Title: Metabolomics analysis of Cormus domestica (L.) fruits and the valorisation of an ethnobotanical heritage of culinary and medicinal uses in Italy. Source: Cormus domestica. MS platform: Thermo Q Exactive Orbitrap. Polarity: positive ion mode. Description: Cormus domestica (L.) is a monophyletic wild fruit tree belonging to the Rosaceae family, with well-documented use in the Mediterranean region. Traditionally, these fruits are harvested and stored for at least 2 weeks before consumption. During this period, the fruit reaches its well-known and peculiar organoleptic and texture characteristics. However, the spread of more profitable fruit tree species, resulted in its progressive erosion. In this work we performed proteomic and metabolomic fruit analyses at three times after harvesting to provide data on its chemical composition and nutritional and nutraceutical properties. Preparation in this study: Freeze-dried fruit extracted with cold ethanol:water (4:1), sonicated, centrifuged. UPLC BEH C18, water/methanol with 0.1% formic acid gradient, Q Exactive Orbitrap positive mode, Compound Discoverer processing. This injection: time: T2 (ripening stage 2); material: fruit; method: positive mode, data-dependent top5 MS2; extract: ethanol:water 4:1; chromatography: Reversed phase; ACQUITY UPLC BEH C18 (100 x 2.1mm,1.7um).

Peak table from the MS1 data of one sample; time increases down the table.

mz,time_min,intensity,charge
431.1886,4.00,6.6e5,-
281.0995,4.01,2.6e6,-
248.5599,4.01,2.2e6,-
496.1214,4.01,2.1e6,1
124.0756,4.01,1.7e6,-
433.1680,4.01,1.2e6,-
411.1862,4.01,9.5e5,-
458.1654,4.01,8.1e5,-
511.0770,4.01,7.1e5,-
290.1962,4.03,5.0e6,-
262.1648,4.03,2.5e6,-
245.1383,4.03,2.1e6,-
325.1130,4.03,1.0e6,-
214.0857,4.04,5.2e6,1
365.1206,4.04,5.1e6,1
163.0752,4.04,2.6e6,-
371.1674,4.04,2.2e6,-
471.1263,4.04,2.1e6,-
131.0490,4.04,1.9e6,-
236.0622,4.04,1.1e6,-
188.0706,4.04,1.1e6,-
360.1650,4.04,1.0e6,-
156.0807,4.04,1.0e6,-
232.1101,4.04,9.6e5,-
395.1311,4.05,5.2e6,1
195.0652,4.05,4.7e6,-
453.1002,4.05,2.4e6,1
193.0863,4.05,1.9e6,-
195.0989,4.05,1.8e6,-
357.1178,4.05,1.5e6,-
273.1671,4.05,1.3e6,-
448.1448,4.05,1.2e6,-
253.0946,4.05,1.2e6,-
375.1260,4.05,9.4e5,-
325.0919,4.05,9.1e5,-
347.1677,4.05,9.0e5,-
130.0649,4.05,7.2e5,-
307.0924,4.07,3.1e6,-
271.1515,4.07,3.0e6,-
387.1624,4.07,1.3e6,-
